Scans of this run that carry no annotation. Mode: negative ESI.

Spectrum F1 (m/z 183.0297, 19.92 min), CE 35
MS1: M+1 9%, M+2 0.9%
| m/z | rel. int. |
|---|---|
| 167.943 | 100 |
| 123.996 | 87 |

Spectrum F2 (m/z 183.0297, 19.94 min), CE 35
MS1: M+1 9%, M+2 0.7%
| m/z | rel. int. |
|---|---|
| 168.046 | 100 |
| 124.009 | 84 |
| 183.027 | 2 |

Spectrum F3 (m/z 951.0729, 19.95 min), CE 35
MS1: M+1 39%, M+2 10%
| m/z | rel. int. |
|---|---|
| 932.834 | 100 |
| 301.110 | 3 |
| 613.018 | 2 |

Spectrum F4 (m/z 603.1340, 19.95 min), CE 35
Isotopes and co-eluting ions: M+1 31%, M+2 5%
| m/z | rel. int. |
|---|---|
| 305.066 | 100 |
| 450.976 | 69 |
| 315.065 | 68 |
| 465.040 | 31 |
| 269.167 | 14 |
| 477.042 | 6 |
| 297.150 | 4 |
| 287.023 | 3 |
| 219.073 | 3 |

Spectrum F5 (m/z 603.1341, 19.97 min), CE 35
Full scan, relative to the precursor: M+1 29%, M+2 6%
| m/z | rel. int. |
|---|---|
| 305.110 | 100 |
| 315.122 | 68 |
| 451.078 | 68 |
| 465.089 | 33 |
| 269.127 | 12 |
| 476.993 | 7 |
| 297.159 | 4 |
| 287.057 | 3 |
| 219.161 | 3 |

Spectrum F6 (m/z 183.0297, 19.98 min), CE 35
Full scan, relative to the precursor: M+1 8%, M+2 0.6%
| m/z | rel. int. |
|---|---|
| 167.995 | 100 |
| 123.978 | 89 |

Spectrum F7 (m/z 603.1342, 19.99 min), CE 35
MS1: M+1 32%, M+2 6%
| m/z | rel. int. |
|---|---|
| 305.079 | 100 |
| 450.991 | 72 |
| 315.087 | 69 |
| 465.049 | 33 |
| 269.055 | 13 |
| 477.057 | 7 |
| 297.151 | 4 |
| 287.038 | 3 |
| 219.184 | 2 |
| 179.104 | 2 |
| 457.051 | 2 |

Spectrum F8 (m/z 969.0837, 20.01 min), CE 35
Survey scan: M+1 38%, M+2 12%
| m/z | rel. int. |
|---|---|
| 950.705 | 100 |
| 906.771 | 17 |
| 924.771 | 11 |
| 635.134 | 10 |
| 932.696 | 10 |
| 816.621 | 7 |
| 817.230 | 6 |
| 905.692 | 5 |
| 877.178 | 4 |
| 894.848 | 3 |
| 301.202 | 3 |
| 951.461 | 3 |
| 465.082 | 2 |

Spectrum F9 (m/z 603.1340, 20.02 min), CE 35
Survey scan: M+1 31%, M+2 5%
| m/z | rel. int. |
|---|---|
| 305.086 | 100 |
| 451.009 | 74 |
| 315.059 | 70 |
| 465.089 | 33 |
| 269.139 | 13 |
| 477.083 | 6 |
| 297.103 | 4 |
| 219.163 | 3 |
| 287.144 | 2 |
| 221.167 | 2 |
| 559.099 | 2 |

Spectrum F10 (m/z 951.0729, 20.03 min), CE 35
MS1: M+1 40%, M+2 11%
| m/z | rel. int. |
|---|---|
| 932.852 | 100 |
| 300.985 | 4 |
| 612.989 | 3 |

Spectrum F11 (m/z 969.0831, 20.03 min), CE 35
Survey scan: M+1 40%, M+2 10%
| m/z | rel. int. |
|---|---|
| 950.745 | 100 |
| 924.763 | 13 |
| 932.916 | 10 |
| 906.772 | 7 |
| 635.269 | 6 |
| 894.864 | 6 |
| 772.001 | 4 |
| 816.977 | 4 |
| 877.016 | 3 |
| 884.643 | 3 |
| 895.469 | 2 |
| 766.940 | 2 |

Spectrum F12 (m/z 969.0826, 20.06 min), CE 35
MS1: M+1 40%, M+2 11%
| m/z | rel. int. |
|---|---|
| 950.958 | 100 |
| 906.899 | 26 |
| 950.348 | 25 |
| 895.024 | 8 |
| 924.664 | 7 |
| 300.974 | 6 |
| 635.120 | 6 |
| 632.996 | 6 |
| 754.809 | 5 |
| 850.937 | 4 |
| 876.793 | 4 |
| 816.689 | 3 |
| 634.441 | 3 |
| 799.018 | 2 |
| 637.403 | 2 |
| 932.892 | 2 |
| 767.343 | 2 |
| 922.671 | 2 |
| 479.268 | 2 |

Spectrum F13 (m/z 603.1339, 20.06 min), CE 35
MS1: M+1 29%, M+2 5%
| m/z | rel. int. |
|---|---|
| 305.074 | 100 |
| 451.112 | 71 |
| 315.099 | 69 |
| 465.080 | 33 |
| 269.195 | 14 |
| 477.042 | 6 |
| 297.185 | 4 |
| 287.107 | 4 |
| 219.060 | 3 |
| 221.093 | 2 |
| 559.329 | 2 |

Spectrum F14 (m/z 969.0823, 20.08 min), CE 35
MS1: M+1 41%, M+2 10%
| m/z | rel. int. |
|---|---|
| 950.694 | 100 |
| 906.919 | 26 |
| 925.061 | 15 |
| 633.140 | 11 |
| 300.970 | 10 |
| 894.746 | 9 |
| 880.982 | 7 |
| 902.852 | 6 |
| 876.659 | 6 |
| 816.942 | 5 |
| 463.078 | 5 |
| 932.858 | 4 |
| 711.206 | 4 |
| 755.225 | 3 |
| 888.990 | 2 |
| 939.487 | 2 |
| 635.270 | 2 |
| 780.651 | 2 |

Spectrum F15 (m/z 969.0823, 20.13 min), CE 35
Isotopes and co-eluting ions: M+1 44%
| m/z | rel. int. |
|---|---|
| 951.776 | 100 |
| 925.772 | 33 |
| 301.148 | 20 |
| 896.133 | 12 |
| 867.819 | 10 |
| 907.717 | 10 |
| 635.337 | 9 |
| 933.861 | 7 |
| 907.074 | 7 |
| 878.008 | 6 |
| 604.649 | 5 |
| 880.973 | 5 |
| 880.023 | 4 |
| 781.273 | 4 |
| 937.980 | 4 |
| 636.235 | 4 |
| 636.964 | 4 |
| 952.530 | 4 |
| 915.530 | 4 |
| 893.893 | 4 |
| 755.224 | 4 |
| 712.405 | 4 |

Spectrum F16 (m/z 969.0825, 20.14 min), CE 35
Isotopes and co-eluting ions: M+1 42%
| m/z | rel. int. |
|---|---|
| 950.747 | 100 |
| 906.957 | 16 |
| 924.799 | 13 |
| 633.254 | 10 |
| 894.863 | 9 |
| 635.173 | 7 |
| 816.905 | 6 |
| 736.404 | 5 |
| 766.945 | 5 |
| 877.073 | 5 |
| 928.229 | 4 |
| 615.223 | 3 |
| 888.983 | 3 |
| 837.253 | 3 |
| 933.305 | 3 |
| 764.267 | 3 |
| 959.437 | 3 |
| 574.674 | 2 |
| 297.169 | 2 |
| 409.159 | 2 |
| 932.685 | 2 |

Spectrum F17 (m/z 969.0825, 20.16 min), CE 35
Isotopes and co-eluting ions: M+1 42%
| m/z | rel. int. |
|---|---|
| 951.921 | 100 |
| 907.962 | 26 |
| 961.364 | 19 |
| 925.873 | 12 |
| 933.926 | 10 |
| 924.470 | 8 |
| 925.104 | 8 |
| 933.054 | 7 |
| 878.050 | 7 |
| 880.952 | 6 |
| 576.101 | 6 |
| 947.934 | 5 |
| 737.324 | 5 |
| 864.130 | 4 |
| 868.205 | 3 |
| 895.531 | 2 |

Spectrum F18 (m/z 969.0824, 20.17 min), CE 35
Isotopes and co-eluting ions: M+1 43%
| m/z | rel. int. |
|---|---|
| 950.803 | 100 |
| 924.823 | 18 |
| 888.931 | 7 |
| 932.871 | 6 |
| 817.273 | 5 |
| 906.301 | 5 |
| 907.072 | 4 |
| 799.243 | 4 |
| 894.746 | 4 |
| 455.328 | 3 |
| 301.246 | 3 |
| 914.584 | 3 |
| 633.028 | 3 |
| 481.258 | 3 |
| 736.665 | 2 |
| 881.016 | 2 |
| 405.401 | 2 |

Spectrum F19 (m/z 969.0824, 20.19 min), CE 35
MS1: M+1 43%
| m/z | rel. int. |
|---|---|
| 951.631 | 100 |
| 908.107 | 31 |
| 950.905 | 24 |
| 783.748 | 22 |
| 952.341 | 19 |
| 933.663 | 16 |
| 483.719 | 15 |
| 683.150 | 12 |
| 907.333 | 11 |
| 301.023 | 11 |
| 889.258 | 10 |
| 634.664 | 10 |
| 330.127 | 8 |
| 949.906 | 8 |
| 465.004 | 8 |
| 594.017 | 6 |
| 895.358 | 6 |
| 932.879 | 6 |
| 890.183 | 5 |
| 926.337 | 4 |

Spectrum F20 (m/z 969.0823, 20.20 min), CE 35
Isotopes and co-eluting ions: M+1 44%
| m/z | rel. int. |
|---|---|
| 950.795 | 100 |
| 906.643 | 9 |
| 932.646 | 7 |
| 409.382 | 4 |
| 924.960 | 4 |
| 874.426 | 3 |
| 301.041 | 3 |
| 889.021 | 2 |
| 798.890 | 2 |
| 849.270 | 2 |

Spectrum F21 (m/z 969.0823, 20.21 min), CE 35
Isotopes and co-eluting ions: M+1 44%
| m/z | rel. int. |
|---|---|
| 951.851 | 100 |
| 950.719 | 34 |
| 925.263 | 29 |
| 933.702 | 26 |
| 907.524 | 21 |
| 817.874 | 17 |
| 926.091 | 10 |
| 301.149 | 9 |
| 911.143 | 8 |
| 915.871 | 8 |
| 895.911 | 7 |
| 668.697 | 7 |
| 953.037 | 6 |
| 914.859 | 6 |
| 635.335 | 5 |
| 605.093 | 4 |
| 539.175 | 4 |
| 867.816 | 4 |
| 767.064 | 4 |
| 923.946 | 4 |
| 302.133 | 4 |
| 319.776 | 4 |

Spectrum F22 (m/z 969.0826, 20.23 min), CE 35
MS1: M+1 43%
| m/z | rel. int. |
|---|---|
| 950.825 | 100 |
| 924.801 | 16 |
| 634.901 | 8 |
| 709.909 | 8 |
| 923.068 | 5 |
| 906.776 | 4 |
| 736.949 | 4 |
| 904.848 | 4 |
| 914.931 | 4 |
| 889.280 | 4 |
| 423.115 | 3 |
| 633.405 | 3 |
| 727.426 | 3 |
| 852.982 | 3 |
| 466.830 | 2 |
| 932.717 | 2 |
| 299.045 | 2 |

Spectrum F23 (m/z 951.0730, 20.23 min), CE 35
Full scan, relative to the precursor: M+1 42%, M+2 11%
| m/z | rel. int. |
|---|---|
| 932.833 | 100 |
| 300.961 | 5 |
| 612.959 | 4 |

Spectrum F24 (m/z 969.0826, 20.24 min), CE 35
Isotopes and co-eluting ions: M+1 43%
| m/z | rel. int. |
|---|---|
| 952.035 | 100 |
| 951.354 | 83 |
| 817.846 | 24 |
| 926.246 | 23 |
| 907.555 | 21 |
| 933.914 | 17 |
| 955.216 | 15 |
| 614.925 | 13 |
| 737.910 | 11 |
| 379.161 | 9 |
| 611.681 | 8 |
| 888.693 | 8 |
| 282.913 | 8 |
| 906.097 | 7 |
| 915.544 | 7 |
| 766.925 | 6 |
| 877.905 | 6 |
| 933.041 | 5 |
| 817.020 | 5 |
| 668.360 | 5 |
| 709.689 | 4 |

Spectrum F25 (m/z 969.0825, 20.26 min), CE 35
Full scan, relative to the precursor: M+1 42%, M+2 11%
| m/z | rel. int. |
|---|---|
| 950.743 | 100 |
| 906.734 | 10 |
| 932.768 | 9 |
| 909.986 | 3 |
| 951.383 | 3 |
| 315.012 | 3 |
| 806.080 | 3 |
| 925.006 | 3 |
| 888.699 | 2 |
| 725.885 | 2 |
| 940.948 | 2 |
| 862.541 | 2 |

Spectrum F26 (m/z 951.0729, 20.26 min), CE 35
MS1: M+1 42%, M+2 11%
| m/z | rel. int. |
|---|---|
| 932.837 | 100 |
| 300.995 | 5 |
| 612.952 | 3 |
| 445.005 | 2 |

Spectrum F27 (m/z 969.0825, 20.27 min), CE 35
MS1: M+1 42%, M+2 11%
| m/z | rel. int. |
|---|---|
| 951.737 | 100 |
| 907.529 | 23 |
| 939.090 | 15 |
| 933.911 | 14 |
| 484.161 | 12 |
| 915.910 | 11 |
| 926.237 | 11 |
| 930.800 | 11 |
| 924.915 | 7 |
| 483.235 | 6 |
| 908.200 | 5 |
| 875.155 | 4 |
| 818.104 | 4 |
| 817.034 | 4 |
| 300.814 | 3 |

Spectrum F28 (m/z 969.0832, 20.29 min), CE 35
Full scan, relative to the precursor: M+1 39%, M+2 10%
| m/z | rel. int. |
|---|---|
| 950.842 | 100 |
| 906.744 | 23 |
| 909.747 | 12 |
| 924.849 | 11 |
| 710.156 | 11 |
| 955.164 | 8 |
| 932.867 | 6 |
| 741.279 | 5 |
| 886.938 | 5 |
| 915.286 | 4 |
| 879.344 | 4 |
| 896.789 | 3 |
| 755.396 | 3 |
| 668.408 | 3 |
| 816.701 | 3 |
| 888.550 | 3 |
| 821.048 | 2 |
| 844.368 | 2 |
| 894.530 | 2 |
| 605.426 | 2 |
| 766.899 | 2 |

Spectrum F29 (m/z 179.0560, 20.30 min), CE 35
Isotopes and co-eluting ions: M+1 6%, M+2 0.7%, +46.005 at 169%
| m/z | rel. int. |
|---|---|
| 143.044 | 100 |
| 160.954 | 96 |
| 89.012 | 90 |
| 118.891 | 51 |
| 131.036 | 30 |
| 113.095 | 18 |
| 149.038 | 15 |
| 101.087 | 13 |
| 87.055 | 11 |
| 124.996 | 9 |
| 70.999 | 7 |
| 58.964 | 5 |
| 135.046 | 4 |
| 158.926 | 2 |
| 117.000 | 2 |

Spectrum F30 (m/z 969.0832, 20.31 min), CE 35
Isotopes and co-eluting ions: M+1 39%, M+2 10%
| m/z | rel. int. |
|---|---|
| 951.948 | 100 |
| 907.692 | 56 |
| 951.050 | 32 |
| 748.091 | 15 |
| 933.971 | 14 |
| 932.521 | 10 |
| 634.856 | 8 |
| 923.627 | 8 |
| 712.143 | 8 |
| 949.410 | 7 |
| 781.871 | 7 |
| 464.958 | 7 |
| 710.346 | 7 |
| 850.957 | 7 |
| 851.970 | 6 |
| 719.984 | 6 |
| 480.372 | 6 |
| 728.746 | 5 |
| 924.739 | 5 |
| 916.027 | 5 |
| 333.158 | 4 |

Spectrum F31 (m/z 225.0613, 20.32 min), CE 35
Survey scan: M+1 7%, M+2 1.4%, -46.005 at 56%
| m/z | rel. int. |
|---|---|
| 179.063 | 100 |

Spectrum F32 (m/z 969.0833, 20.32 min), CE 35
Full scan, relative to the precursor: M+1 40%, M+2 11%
| m/z | rel. int. |
|---|---|
| 950.785 | 100 |
| 906.652 | 14 |
| 909.878 | 9 |
| 924.931 | 8 |
| 914.952 | 7 |
| 918.399 | 5 |
| 299.180 | 5 |
| 710.538 | 4 |
| 907.271 | 4 |
| 302.186 | 4 |
| 888.722 | 4 |
| 668.695 | 3 |
| 737.932 | 3 |
| 934.069 | 2 |
| 881.708 | 2 |
| 933.007 | 2 |
| 948.622 | 2 |

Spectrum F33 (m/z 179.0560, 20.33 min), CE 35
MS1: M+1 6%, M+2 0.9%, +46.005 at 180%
| m/z | rel. int. |
|---|---|
| 161.014 | 100 |
| 143.070 | 95 |
| 89.019 | 90 |
| 118.982 | 43 |
| 130.931 | 28 |
| 113.096 | 15 |
| 148.984 | 14 |
| 87.050 | 12 |
| 101.046 | 10 |
| 71.072 | 8 |
| 125.126 | 8 |
| 159.092 | 6 |
| 117.026 | 3 |
| 134.968 | 3 |
| 106.035 | 2 |

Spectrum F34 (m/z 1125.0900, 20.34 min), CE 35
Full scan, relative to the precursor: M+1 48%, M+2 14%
| m/z | rel. int. |
|---|---|
| 1080.776 | 100 |
| 906.802 | 55 |
| 1106.461 | 40 |
| 932.839 | 30 |
| 944.854 | 14 |
| 988.754 | 9 |
| 904.942 | 9 |
| 1020.598 | 8 |
| 779.241 | 7 |
| 1006.778 | 6 |
| 1107.197 | 6 |
| 752.689 | 5 |
| 912.535 | 5 |
| 954.812 | 4 |
| 908.917 | 4 |
| 928.245 | 3 |
| 970.817 | 3 |
| 886.925 | 3 |
| 1062.783 | 3 |
| 1037.340 | 3 |
| 931.119 | 3 |
| 917.193 | 3 |

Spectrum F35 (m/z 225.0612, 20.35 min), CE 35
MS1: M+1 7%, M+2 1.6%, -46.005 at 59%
| m/z | rel. int. |
|---|---|
| 178.960 | 100 |

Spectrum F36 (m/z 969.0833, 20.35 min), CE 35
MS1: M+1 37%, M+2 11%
| m/z | rel. int. |
|---|---|
| 950.837 | 100 |
| 932.097 | 27 |
| 906.716 | 20 |
| 909.390 | 15 |
| 914.703 | 13 |
| 423.415 | 11 |
| 933.023 | 8 |
| 942.965 | 7 |
| 912.889 | 6 |
| 880.751 | 4 |
| 900.357 | 4 |
| 919.984 | 4 |
| 521.141 | 4 |
| 901.069 | 3 |
| 948.488 | 3 |
| 936.740 | 3 |
| 816.782 | 3 |
| 924.313 | 2 |
| 805.894 | 2 |

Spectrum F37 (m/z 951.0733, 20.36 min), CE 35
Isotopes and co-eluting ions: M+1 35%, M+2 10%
| m/z | rel. int. |
|---|---|
| 932.819 | 100 |
| 301.034 | 4 |
| 612.965 | 3 |

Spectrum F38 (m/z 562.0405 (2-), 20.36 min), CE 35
| m/z | rel. int. |
|---|---|
| 459.107 | 100 |
| 481.086 | 92 |
| 502.947 | 84 |
| 540.115 | 57 |
| 488.945 | 16 |
| 904.296 | 11 |
| 472.212 | 11 |
| 494.019 | 11 |
| 459.777 | 10 |
| 553.040 | 10 |
| 383.205 | 8 |
| 548.498 | 8 |
| 474.960 | 7 |
| 443.302 | 6 |
| 525.051 | 6 |
| 544.007 | 6 |
| 517.072 | 6 |
| 526.418 | 5 |
| 437.019 | 5 |
| 444.943 | 4 |
| 796.905 | 4 |
| 440.920 | 4 |

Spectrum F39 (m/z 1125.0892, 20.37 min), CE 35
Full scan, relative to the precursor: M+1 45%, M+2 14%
| m/z | rel. int. |
|---|---|
| 1080.690 | 100 |
| 906.779 | 69 |
| 1106.706 | 42 |
| 972.703 | 30 |
| 932.756 | 24 |
| 918.878 | 22 |
| 796.916 | 14 |
| 779.114 | 13 |
| 900.932 | 10 |
| 889.044 | 8 |
| 930.607 | 6 |
| 944.972 | 5 |
| 734.774 | 5 |
| 1005.641 | 5 |
| 804.643 | 5 |
| 962.957 | 4 |
| 958.988 | 4 |
| 878.726 | 4 |
| 670.499 | 3 |
| 774.835 | 3 |
| 954.689 | 3 |
| 1020.331 | 3 |

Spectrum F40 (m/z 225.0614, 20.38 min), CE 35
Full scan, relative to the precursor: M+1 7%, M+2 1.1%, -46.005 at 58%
| m/z | rel. int. |
|---|---|
| 178.897 | 100 |

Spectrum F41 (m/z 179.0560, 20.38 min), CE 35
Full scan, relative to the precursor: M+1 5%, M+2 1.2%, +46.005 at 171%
| m/z | rel. int. |
|---|---|
| 160.969 | 100 |
| 89.030 | 83 |
| 142.934 | 80 |
| 118.933 | 49 |
| 131.041 | 20 |
| 113.082 | 19 |
| 149.061 | 17 |
| 87.088 | 13 |
| 101.087 | 8 |
| 71.083 | 8 |
| 125.058 | 5 |
| 135.012 | 5 |
| 59.086 | 4 |
| 107.061 | 3 |

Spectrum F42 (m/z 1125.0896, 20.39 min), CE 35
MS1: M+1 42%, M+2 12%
| m/z | rel. int. |
|---|---|
| 1080.788 | 100 |
| 906.716 | 32 |
| 972.772 | 24 |
| 1107.032 | 19 |
| 944.728 | 13 |
| 904.781 | 12 |
| 934.812 | 8 |
| 1106.118 | 7 |
| 784.898 | 7 |
| 932.971 | 7 |
| 988.585 | 7 |
| 627.201 | 6 |
| 895.315 | 6 |
| 1020.989 | 6 |
| 948.921 | 5 |
| 929.337 | 5 |
| 962.514 | 4 |
| 950.729 | 4 |
| 975.038 | 4 |
| 920.958 | 4 |
| 708.589 | 3 |
| 317.010 | 3 |

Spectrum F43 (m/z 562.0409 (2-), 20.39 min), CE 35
| m/z | rel. int. |
|---|---|
| 459.127 | 100 |
| 552.876 | 98 |
| 480.934 | 72 |
| 503.091 | 58 |
| 540.071 | 33 |
| 548.265 | 25 |
| 494.010 | 25 |
| 464.111 | 16 |
| 484.986 | 15 |
| 735.398 | 15 |
| 481.549 | 15 |
| 445.073 | 14 |
| 486.025 | 13 |
| 443.254 | 12 |
| 490.184 | 10 |
| 467.032 | 8 |
| 353.180 | 8 |
| 474.855 | 7 |
| 417.365 | 6 |
| 449.904 | 6 |
| 472.196 | 6 |
| 904.583 | 5 |

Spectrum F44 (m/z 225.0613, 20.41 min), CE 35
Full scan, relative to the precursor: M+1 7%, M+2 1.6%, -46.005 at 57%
| m/z | rel. int. |
|---|---|
| 178.974 | 100 |

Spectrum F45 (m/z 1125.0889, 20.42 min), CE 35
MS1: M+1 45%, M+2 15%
| m/z | rel. int. |
|---|---|
| 1080.778 | 100 |
| 972.904 | 81 |
| 1106.655 | 46 |
| 944.809 | 46 |
| 932.849 | 44 |
| 906.810 | 40 |
| 1052.696 | 20 |
| 904.898 | 20 |
| 988.589 | 16 |
| 916.861 | 11 |
| 1045.143 | 11 |
| 954.687 | 9 |
| 1031.691 | 8 |
| 805.113 | 7 |
| 1006.209 | 7 |
| 820.987 | 6 |
| 914.858 | 6 |
| 1020.754 | 6 |
| 1062.638 | 6 |
| 868.587 | 6 |
| 953.129 | 6 |
| 738.927 | 6 |

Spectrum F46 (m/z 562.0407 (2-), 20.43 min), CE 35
| m/z | rel. int. |
|---|---|
| 459.100 | 100 |
| 481.019 | 84 |
| 503.022 | 45 |
| 552.975 | 34 |
| 539.818 | 30 |
| 494.059 | 18 |
| 485.891 | 18 |
| 443.193 | 10 |
| 489.041 | 7 |
| 453.171 | 7 |
| 464.072 | 6 |
| 524.857 | 6 |
| 930.470 | 6 |
| 484.880 | 6 |
| 454.219 | 6 |
| 313.120 | 5 |
| 472.070 | 4 |
| 458.054 | 4 |
| 544.014 | 4 |
| 518.072 | 4 |
| 474.923 | 4 |
| 531.519 | 4 |

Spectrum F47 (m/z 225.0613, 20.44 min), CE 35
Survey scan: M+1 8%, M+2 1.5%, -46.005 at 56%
| m/z | rel. int. |
|---|---|
| 178.945 | 100 |

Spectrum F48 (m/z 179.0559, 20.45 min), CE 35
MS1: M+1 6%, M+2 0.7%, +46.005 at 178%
| m/z | rel. int. |
|---|---|
| 88.933 | 100 |
| 143.073 | 99 |
| 161.096 | 96 |
| 118.966 | 58 |
| 130.998 | 30 |
| 113.129 | 24 |
| 87.028 | 15 |
| 101.070 | 12 |
| 148.906 | 12 |
| 71.091 | 11 |
| 135.026 | 8 |
| 124.983 | 4 |
| 158.802 | 3 |

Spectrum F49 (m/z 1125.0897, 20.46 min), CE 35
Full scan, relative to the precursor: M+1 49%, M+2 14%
| m/z | rel. int. |
|---|---|
| 972.707 | 100 |
| 1080.886 | 85 |
| 906.853 | 59 |
| 932.833 | 58 |
| 1106.613 | 54 |
| 1007.026 | 25 |
| 928.915 | 15 |
| 886.787 | 14 |
| 954.551 | 14 |
| 796.929 | 11 |
| 890.719 | 11 |
| 904.857 | 10 |
| 917.327 | 10 |
| 950.717 | 9 |
| 831.172 | 9 |
| 1053.166 | 8 |
| 458.087 | 7 |
| 653.218 | 7 |
| 1062.972 | 7 |
| 948.899 | 7 |
| 316.845 | 5 |
| 861.026 | 5 |

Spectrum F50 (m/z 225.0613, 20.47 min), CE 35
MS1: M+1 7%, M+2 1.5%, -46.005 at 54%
| m/z | rel. int. |
|---|---|
| 179.005 | 100 |

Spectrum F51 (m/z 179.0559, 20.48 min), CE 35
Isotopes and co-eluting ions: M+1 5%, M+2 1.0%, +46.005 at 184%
| m/z | rel. int. |
|---|---|
| 160.994 | 100 |
| 142.984 | 98 |
| 89.050 | 94 |
| 118.932 | 44 |
| 130.904 | 21 |
| 112.956 | 19 |
| 87.019 | 12 |
| 148.984 | 12 |
| 134.927 | 11 |
| 70.936 | 9 |
| 101.011 | 9 |
| 159.016 | 5 |
| 59.090 | 4 |
| 124.940 | 4 |
| 107.098 | 3 |

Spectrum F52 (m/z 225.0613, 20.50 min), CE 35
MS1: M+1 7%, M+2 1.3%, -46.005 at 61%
| m/z | rel. int. |
|---|---|
| 179.019 | 100 |
| 207.200 | 2 |

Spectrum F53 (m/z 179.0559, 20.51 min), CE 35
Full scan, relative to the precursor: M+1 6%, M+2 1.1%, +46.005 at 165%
| m/z | rel. int. |
|---|---|
| 143.015 | 100 |
| 160.992 | 91 |
| 88.985 | 86 |
| 118.953 | 46 |
| 130.945 | 27 |
| 113.090 | 22 |
| 101.017 | 14 |
| 149.010 | 13 |
| 71.080 | 12 |
| 86.985 | 12 |
| 135.058 | 7 |
| 158.973 | 4 |
| 141.001 | 2 |

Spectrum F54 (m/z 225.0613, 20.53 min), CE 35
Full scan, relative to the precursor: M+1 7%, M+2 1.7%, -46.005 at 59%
| m/z | rel. int. |
|---|---|
| 179.001 | 100 |

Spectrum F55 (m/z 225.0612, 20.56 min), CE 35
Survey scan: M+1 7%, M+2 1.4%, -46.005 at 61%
| m/z | rel. int. |
|---|---|
| 179.017 | 100 |

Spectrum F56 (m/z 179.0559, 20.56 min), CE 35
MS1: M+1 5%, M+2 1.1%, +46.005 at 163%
| m/z | rel. int. |
|---|---|
| 160.947 | 100 |
| 88.941 | 83 |
| 143.013 | 80 |
| 118.983 | 53 |
| 113.027 | 20 |
| 149.066 | 19 |
| 101.062 | 16 |
| 130.977 | 16 |
| 86.982 | 9 |
| 106.896 | 8 |
| 134.954 | 8 |
| 125.016 | 7 |
| 70.944 | 5 |
| 150.890 | 4 |
| 158.977 | 3 |
| 58.952 | 3 |
| 164.100 | 2 |

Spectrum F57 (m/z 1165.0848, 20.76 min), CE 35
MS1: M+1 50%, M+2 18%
| m/z | rel. int. |
|---|---|
| 1147.001 | 100 |
| 1142.415 | 75 |
| 1121.232 | 46 |
| 930.324 | 43 |
| 949.656 | 28 |
| 948.382 | 22 |
| 1145.239 | 21 |
| 990.539 | 20 |
| 748.793 | 20 |
| 932.823 | 16 |
| 1058.701 | 15 |
| 1002.824 | 13 |
| 1078.673 | 12 |

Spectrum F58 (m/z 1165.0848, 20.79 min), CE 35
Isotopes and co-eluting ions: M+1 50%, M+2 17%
| m/z | rel. int. |
|---|---|
| 948.675 | 100 |
| 1144.924 | 52 |
| 1102.745 | 51 |
| 999.363 | 47 |
| 1128.443 | 45 |
| 1119.728 | 34 |
| 1142.472 | 32 |
| 995.052 | 27 |
| 1026.408 | 25 |
| 928.396 | 24 |
| 710.184 | 17 |
| 950.632 | 16 |
| 1120.846 | 16 |
| 632.122 | 16 |
| 601.034 | 16 |
| 930.297 | 13 |
| 1143.429 | 13 |
| 1147.329 | 13 |
| 1118.935 | 12 |
| 1071.082 | 10 |
| 1146.299 | 10 |

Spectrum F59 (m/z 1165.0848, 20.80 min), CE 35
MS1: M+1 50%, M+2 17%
| m/z | rel. int. |
|---|---|
| 949.906 | 100 |
| 1103.478 | 84 |
| 1147.078 | 51 |
| 949.215 | 50 |
| 1143.139 | 38 |
| 1147.860 | 22 |
| 890.000 | 20 |
| 1120.916 | 19 |
| 1025.813 | 18 |
| 932.017 | 18 |
| 727.134 | 18 |
| 749.133 | 17 |
| 1133.487 | 14 |
| 978.415 | 13 |
| 931.335 | 12 |
| 825.009 | 11 |
| 1085.954 | 11 |
| 950.994 | 9 |
| 932.771 | 9 |
| 1129.393 | 9 |
| 1006.089 | 8 |
| 1134.669 | 6 |

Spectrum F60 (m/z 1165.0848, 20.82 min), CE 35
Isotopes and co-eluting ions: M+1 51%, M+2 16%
| m/z | rel. int. |
|---|---|
| 1142.737 | 100 |
| 951.272 | 74 |
| 1146.594 | 63 |
| 1137.840 | 39 |
| 943.028 | 32 |
| 986.115 | 32 |
| 1133.293 | 30 |
| 1052.785 | 25 |
| 1076.811 | 23 |
| 1143.654 | 19 |
| 948.639 | 19 |
| 1058.802 | 19 |
| 929.818 | 18 |
| 933.004 | 17 |
| 1008.630 | 17 |
| 1133.901 | 15 |
| 956.695 | 13 |

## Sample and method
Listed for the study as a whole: Jatropha curcas, blank sample
Instrument: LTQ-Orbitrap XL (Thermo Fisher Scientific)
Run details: tissue: fruit; dev stage: stage 3; isolate: KDRI2022_SE15_JC0003; organism: Jatropha curcas
Data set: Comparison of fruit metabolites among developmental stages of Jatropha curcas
